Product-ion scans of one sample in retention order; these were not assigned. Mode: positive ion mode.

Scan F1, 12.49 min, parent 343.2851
184.073:100.0
264.268:59.5
125.000:17.3
265.270:11.6
185.076:8.5
166.060:4.3

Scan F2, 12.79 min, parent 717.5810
184.073:100.0
264.268:57.5
518.491:12.5
265.271:11.5
536.502:9.9
252.268:9.7
282.277:7.8
519.496:7.3
185.076:6.6
506.491:5.9
520.505:4.3

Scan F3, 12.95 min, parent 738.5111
184.073:100.0
599.499:22.8
597.487:12.5
185.076:9.1
600.502:7.1
598.490:6.6
313.272:6.6

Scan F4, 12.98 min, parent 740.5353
184.073:100.0
599.501:23.5
600.506:14.2
597.486:9.7
598.488:6.4
185.075:4.2
603.526:4.0

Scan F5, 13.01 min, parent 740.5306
184.073:100.0
599.502:22.0
597.485:10.3
600.505:9.4
598.488:6.1

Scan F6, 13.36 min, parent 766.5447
184.073:100.0
625.518:27.5
626.520:11.8
185.076:6.5
623.501:6.5
339.289:6.4

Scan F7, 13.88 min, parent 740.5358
603.536:100.0
184.073:81.0
601.518:17.3
602.522:8.7
308.293:8.5
599.504:8.4
185.075:7.5
361.267:6.5
363.283:6.5
265.251:6.2
604.546:5.8
123.119:5.4
163.145:4.9
245.229:4.9
600.512:4.9
339.288:4.6
239.236:4.6
133.102:4.5
341.303:4.5
95.084:4.4
337.274:4.1
378.278:4.0

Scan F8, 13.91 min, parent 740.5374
603.533:100.0
184.073:83.0
601.517:19.1
185.075:10.7
602.522:9.5
265.253:8.9
107.086:8.7
604.532:7.1
313.273:7.1
361.267:6.6
599.505:6.5
306.278:5.8
362.270:5.3
95.086:5.1
263.231:4.9
186.082:4.8
308.294:4.6
267.270:4.5
123.115:4.3
363.290:4.2
337.278:4.0
378.266:4.0

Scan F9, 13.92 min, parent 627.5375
216.137:100.0
201.113:43.1
217.145:42.6
164.105:21.1
202.125:16.8
310.144:16.5
338.160:16.1
186.091:11.5
264.273:10.8
610.569:10.8
151.077:10.7
173.083:10.7
367.217:10.7
624.047:10.7
328.333:10.5
257.150:10.3
282.279:10.3
616.472:10.1
204.141:10.0
203.178:9.8
387.313:9.8
625.578:9.6
121.102:9.4
176.106:9.4
203.107:9.4
342.301:9.3
366.207:9.3
115.081:9.1

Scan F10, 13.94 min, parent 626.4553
216.138:100.0
201.114:54.7
217.142:41.3
623.036:22.8
610.432:20.6
288.945:20.4
202.120:19.4
626.450:16.8
117.108:14.5
323.246:14.0
474.307:13.2
145.094:12.8
95.088:12.5
287.239:12.5
366.208:12.5
161.088:12.1
109.100:11.9
151.080:11.9
171.955:11.9
341.305:11.9
192.105:11.7
310.151:11.7
409.313:11.7
624.019:11.7
117.067:11.5
367.205:11.5
300.296:11.3
311.156:11.3

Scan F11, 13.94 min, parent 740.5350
184.074:100.0
603.540:91.8
601.521:18.3
265.247:13.7
599.507:10.2
602.524:8.8
185.078:8.2
306.277:8.0
121.100:7.5
362.275:7.0
177.168:6.7
186.081:6.3
308.300:6.2
313.267:6.2
361.279:6.0
600.499:5.7
137.134:5.6
109.105:5.5
163.149:5.2
95.977:4.5
339.294:4.3

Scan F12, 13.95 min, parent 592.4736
592.472:100.0
576.445:63.8
577.443:31.5
264.273:28.4
590.447:21.9
202.126:19.2
217.140:14.8
476.059:12.8
380.230:12.5
296.130:11.9
109.100:11.6
282.268:11.6
99.080:11.4
121.102:10.5
323.146:10.5
295.116:9.6
324.292:9.6
477.358:9.6
492.358:9.6
378.205:9.2
576.379:9.2
204.098:9.0
294.103:9.0
564.539:8.9
575.453:8.7
589.285:8.5
189.110:8.3
355.381:8.3

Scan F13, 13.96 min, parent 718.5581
184.073:100.0
577.520:21.0
578.521:11.5
185.077:6.9
579.529:4.4

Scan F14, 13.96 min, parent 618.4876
618.488:100.0
558.011:26.2
605.465:26.2
540.004:25.2
350.175:23.4
602.448:23.1
415.971:21.2
294.111:20.3
602.486:20.0
262.252:18.9
406.235:18.6
476.002:17.9
294.816:17.7
533.392:17.5
591.504:16.3
458.063:15.8
585.459:15.8
202.127:15.6
308.121:15.6
189.121:15.3
414.977:15.3
604.464:15.3
478.994:15.1
264.274:14.6
434.269:14.4
449.286:14.4
218.156:14.1
448.291:14.1

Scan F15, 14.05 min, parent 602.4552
602.457:100.0
321.134:18.3
474.301:11.4
516.348:10.2
323.152:9.4
544.378:8.9
475.306:8.6
587.427:7.6
376.195:7.2
545.365:7.0
588.443:6.3
293.148:6.3
338.174:6.1
446.269:6.1
363.180:5.8
334.143:5.8
572.401:5.8
404.221:5.3
530.349:5.2
502.328:4.9
322.139:4.7
460.284:4.7
503.334:4.6
320.146:4.6
405.225:4.6
433.261:4.1
391.211:4.1
377.195:3.7

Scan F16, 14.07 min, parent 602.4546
602.453:100.0
321.138:21.1
587.426:16.4
516.334:11.4
461.285:11.1
446.269:9.1
323.152:8.6
502.327:8.0
588.439:7.7
293.137:7.5
544.374:6.8
574.447:6.8
322.140:6.5
391.214:6.4
475.300:6.1
447.270:6.0
377.185:5.9
531.364:5.7
376.182:5.6
294.143:5.5
572.410:5.3
573.401:5.3
320.153:5.2
474.302:5.2
367.369:5.0
460.282:4.9
308.162:4.7
517.346:4.6

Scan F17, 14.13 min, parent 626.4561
626.456:100.0
202.123:20.9
610.417:20.7
366.212:18.9
349.176:17.9
623.036:16.1
351.175:14.0
367.203:12.2
406.231:11.7
338.178:11.6
623.503:10.6
322.151:10.1
611.430:10.1
233.229:9.5
407.136:9.4
279.120:9.2
232.148:9.1
109.103:8.8
335.154:8.8
406.289:8.8
323.195:8.7
204.126:8.5
350.204:8.5
191.143:8.2
282.291:8.2
284.130:8.2
340.175:8.2
192.121:7.8

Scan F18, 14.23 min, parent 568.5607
264.268:100.0
282.276:30.0
265.270:20.5
284.295:19.2
550.548:18.8
252.268:15.7
266.279:10.1
551.558:8.9
283.282:7.1
312.326:6.4
111.112:6.3
310.308:6.3
548.543:6.1
280.275:5.8
302.306:4.9
263.808:4.8
211.219:4.7
314.291:4.6
254.276:4.5
344.971:4.4
566.506:4.0

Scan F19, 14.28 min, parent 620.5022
620.501:100.0
604.471:45.8
217.144:17.1
202.122:14.9
264.271:12.9
605.478:12.5
218.145:10.5
558.016:10.2
540.009:8.7
618.489:8.3
606.475:7.9
203.125:7.1
477.977:7.1
618.445:7.1
295.123:6.4
559.023:6.3
292.296:6.1
560.448:6.0
289.945:5.8
591.469:5.8
188.115:5.6
617.503:5.6
393.972:5.5
455.983:5.5
602.447:5.3
590.450:4.8
265.271:4.7
576.430:4.5

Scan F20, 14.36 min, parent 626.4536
232.132:100.0
610.428:37.4
233.135:34.5
204.099:20.0
611.428:14.7
217.111:14.4
623.024:13.0
626.448:12.7
202.126:10.4
234.142:9.1
203.183:8.6
159.078:6.7
187.073:6.5
95.091:6.5
367.201:6.1
187.155:6.0
300.284:6.0
189.079:5.9
176.103:5.6
151.080:5.5
262.242:5.4
216.126:5.3
217.146:5.3
282.277:5.1
190.038:5.0
241.025:5.0
281.268:5.0
115.087:4.9

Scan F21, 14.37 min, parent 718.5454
184.073:100.0
577.513:29.5
124.998:20.4
578.515:19.2
265.252:15.2
239.242:13.5
185.073:11.9
575.523:11.0
325.941:10.3
221.226:7.5
338.283:7.0
166.061:6.7
266.254:6.7
151.139:6.6
294.320:6.5
480.335:6.5
577.593:6.5
218.144:6.2
299.195:6.1
293.286:5.7
340.284:5.5
282.033:5.4
347.166:5.4
153.162:5.3
183.184:5.2
506.370:5.2
520.493:5.2
576.506:5.0

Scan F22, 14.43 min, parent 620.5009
540.006:100.0
558.020:96.9
415.976:79.1
477.993:71.3
475.988:69.8
313.971:55.8
372.949:52.7
476.996:52.7
618.499:52.7
329.959:52.0
137.139:50.4
191.972:48.8
232.922:47.3
287.950:46.5
368.324:45.0
530.353:45.0
602.576:45.0
280.092:44.2
202.982:43.4
216.133:43.4
249.896:43.4
269.942:42.6
289.961:42.6
495.990:42.6
175.146:41.9
278.280:41.9
293.246:41.9
519.374:41.1

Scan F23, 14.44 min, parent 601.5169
601.513:100.0
323.149:49.0
446.266:46.6
121.103:44.7
265.253:39.9
263.248:37.5
204.100:36.4
348.154:31.6
572.415:30.8
91.054:30.4
504.376:29.6
363.183:29.2
404.211:28.9
544.370:28.1
167.148:26.9
107.084:24.5
133.100:24.5
334.146:24.5
531.387:24.5
175.146:23.7
405.215:23.7
122.109:23.3
136.127:23.3
152.090:23.3
175.177:23.3
135.115:22.9
193.152:22.9
447.271:22.9

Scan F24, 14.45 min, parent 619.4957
540.005:100.0
477.992:55.7
289.948:44.4
395.958:39.5
602.452:35.9
617.474:35.1
413.990:34.3
604.480:33.9
290.929:33.1
331.166:31.9
616.465:31.9
559.395:29.0
606.488:29.0
331.977:28.2
558.018:27.8
264.282:27.4
105.079:26.6
476.008:26.6
311.957:26.2
352.950:26.2
333.942:25.8
127.988:25.4
273.911:24.6
202.117:24.2
167.016:23.4
393.956:23.4
605.553:23.4
311.932:23.0

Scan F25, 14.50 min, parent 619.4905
216.139:100.0
619.488:48.0
217.143:44.8
201.113:43.7
540.007:31.9
202.123:27.4
603.460:23.6
602.448:22.9
604.474:18.4
604.547:14.1
138.057:13.6
616.456:13.6
187.095:13.5
558.017:12.8
605.476:12.4
575.437:12.2
562.436:12.0
563.427:12.0
589.456:12.0
264.263:11.1
262.253:11.0
477.971:10.3
157.089:9.6
340.367:9.6
401.326:9.6
349.973:9.3
329.983:9.2
237.210:8.9

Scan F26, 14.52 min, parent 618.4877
618.487:100.0
216.138:83.0
201.116:39.0
217.147:35.1
202.122:34.0
262.249:29.1
602.457:23.4
604.472:15.0
540.014:14.1
352.190:12.3
280.261:11.1
264.268:11.0
163.150:10.8
263.251:10.5
603.460:10.2
478.001:9.6
203.127:9.0
188.103:8.7
415.980:8.7
605.484:8.6
601.440:8.4
335.168:7.7
238.982:7.6
602.560:7.3
558.022:7.1
94.027:7.0
513.405:6.9
204.132:6.8

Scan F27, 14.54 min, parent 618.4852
618.487:100.0
616.468:99.6
216.138:54.3
262.252:46.5
204.100:32.7
217.144:28.3
201.113:26.5
337.167:26.5
602.459:23.3
202.119:20.8
264.266:20.8
603.459:17.7
280.262:14.4
604.457:14.2
338.163:13.5
405.228:13.1
362.173:12.8
427.368:12.1
605.472:12.0
149.094:11.1
250.255:9.9
530.383:8.7
187.092:8.6
558.022:8.3
352.191:7.9
218.143:7.4
474.299:7.1
165.089:6.9

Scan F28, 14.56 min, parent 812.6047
184.073:100.0
812.601:12.4
185.079:11.6
810.609:5.9
120.964:5.3
98.985:5.0
96.052:4.9
121.097:4.9
185.986:4.4
629.578:4.4
97.105:4.1

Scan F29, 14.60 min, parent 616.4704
616.472:100.0
201.113:27.2
217.148:24.7
338.165:23.2
337.166:21.9
262.250:17.1
390.198:17.1
204.099:17.0
149.093:16.7
362.179:15.6
405.226:15.5
460.270:14.6
335.153:14.5
602.445:13.5
188.107:13.1
427.365:12.7
149.133:12.0
216.137:11.9
530.357:11.5
317.149:11.3
206.070:11.2
363.168:11.2
603.471:11.2
165.093:10.9
601.456:10.8
475.294:10.3
264.271:9.8
460.298:9.8

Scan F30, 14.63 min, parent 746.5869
184.073:100.0
605.547:39.8
603.534:16.0
308.297:12.6
604.552:9.2
606.548:8.9
482.367:8.6
602.521:7.9
339.303:7.5
506.375:6.1
184.107:5.9
607.540:5.8
744.603:5.8
193.160:5.7
109.099:5.6
546.591:5.6
161.130:5.5
657.183:5.3
200.005:5.0
223.060:5.0
268.301:5.0
156.879:4.9
189.173:4.9
340.297:4.9
341.300:4.8
127.015:4.7
267.271:4.7
605.462:4.7

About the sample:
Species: Mus musculus
Instrument: maXis
Preparation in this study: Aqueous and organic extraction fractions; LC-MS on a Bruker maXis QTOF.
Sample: extract: aqueous
Title: Mouse dataset
